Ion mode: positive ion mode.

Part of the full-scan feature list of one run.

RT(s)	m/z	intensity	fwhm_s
1129	631.616	8.3e0	7
1129	591.665	5.1e0	7
1129	166.960	4.1e0	6
1130	100.957	1.8e1	13
1130	637.638	6.1e0	7
1131	255.858	1.4e1	16
1131	148.942	1.1e1	8
1131	576.617	1.0e1	7
1133	297.090	2.5e1	15
1133	409.746	1.8e1	13
1133	427.748	9.3e0	10
1133	133.933	7.1e0	20
1134	404.745	2.2e1	7
1134	326.867	1.6e1	5
1134	293.835	1.4e1	6
1135	163.941	1.8e1	22
1135	444.765	1.4e1	6
1135	417.767	1.0e1	6
1135	466.699	5.1e0	7
1136	285.843	3.0e1	12
1136	429.740	1.8e1	13
1136	244.894	1.8e1	8
1136	223.069	1.4e1	16
1136	105.964	1.2e1	28
1136	438.764	1.2e1	11
1137	155.974	2.0e1	29
1137	102.966	2.0e1	19
1137	128.035	6.0e0	7
1138	257.844	2.5e1	9
1138	408.774	2.3e1	8
1138	407.747	1.8e1	9
1138	341.822	1.5e1	13
1138	126.971	1.2e1	9
1139	331.863	8.8e0	9
1139	623.599	5.1e0	9
1140	297.083	2.7e1	8
1140	438.749	1.0e1	8
1141	404.753	2.3e1	7
1141	146.960	2.1e1	14
1141	155.970	1.8e1	9
1141	149.957	1.8e1	11
1141	298.853	1.5e1	9
1141	245.891	9.3e0	7
1141	706.572	7.1e0	10
1142	119.978	1.1e1	15
1142	491.756	1.1e1	6
1142	158.001	7.9e0	13
1143	403.764	2.5e1	9
1143	283.856	2.0e1	19
1143	158.006	1.2e1	10
1143	412.786	1.1e1	7
1143	524.707	9.7e0	5
1143	106.995	7.1e0	6
1143	499.718	6.2e0	8
1144	153.964	1.0e1	12
1145	118.953	1.9e1	13
1145	178.997	1.0e1	24
1146	130.971	1.4e1	11
1146	475.740	7.1e0	4
1147	250.865	1.6e1	12
1147	291.897	1.5e1	10
1147	429.749	1.4e1	8
1147	255.848	1.1e1	9
1147	226.875	8.1e0	9
1147	503.719	8.0e0	11
1148	405.753	2.9e1	9
1148	298.093	1.0e1	12
1148	556.662	5.1e0	7
1148	362.833	5.1e0	8
1149	267.901	2.0e1	10
1149	109.973	9.1e0	15
1149	471.730	7.3e0	12
1150	100.960	2.1e1	10
1150	163.970	1.1e1	7
1151	407.753	1.9e1	10
1151	135.943	1.0e1	12
1151	481.738	9.1e0	8
1152	582.647	9.1e0	6
1153	297.086	2.6e1	15
1153	113.944	2.1e1	8
1153	163.101	1.7e1	20
1153	332.855	1.5e1	9
1153	706.573	6.1e0	7
1154	286.849	1.8e1	10
1154	252.862	1.5e1	9
1154	158.008	1.3e1	6
1154	612.616	5.1e0	6
1155	287.849	3.0e1	8
1155	300.865	2.5e1	6
1156	285.849	3.0e1	10
1156	298.859	1.6e1	11
1156	282.056	1.0e1	16
1156	260.886	8.4e0	8
1157	188.980	1.7e1	12
1157	254.872	1.1e1	10
1158	102.963	2.2e1	14
1158	605.640	7.1e0	7
1158	421.749	5.3e0	8
1159	291.836	2.9e1	8
1159	259.856	2.1e1	12
1159	391.290	6.1e0	4
1160	288.850	2.1e1	8
1160	337.834	1.3e1	10
1161	300.860	2.7e1	9
1162	102.966	2.1e1	13
1162	482.713	8.1e0	7
1163	548.651	1.4e1	5
1163	283.848	1.2e1	4
1163	124.960	1.2e1	8
1163	109.967	1.1e1	7
1163	381.845	6.1e0	12
1164	431.746	2.2e1	6
1164	185.993	1.5e1	6
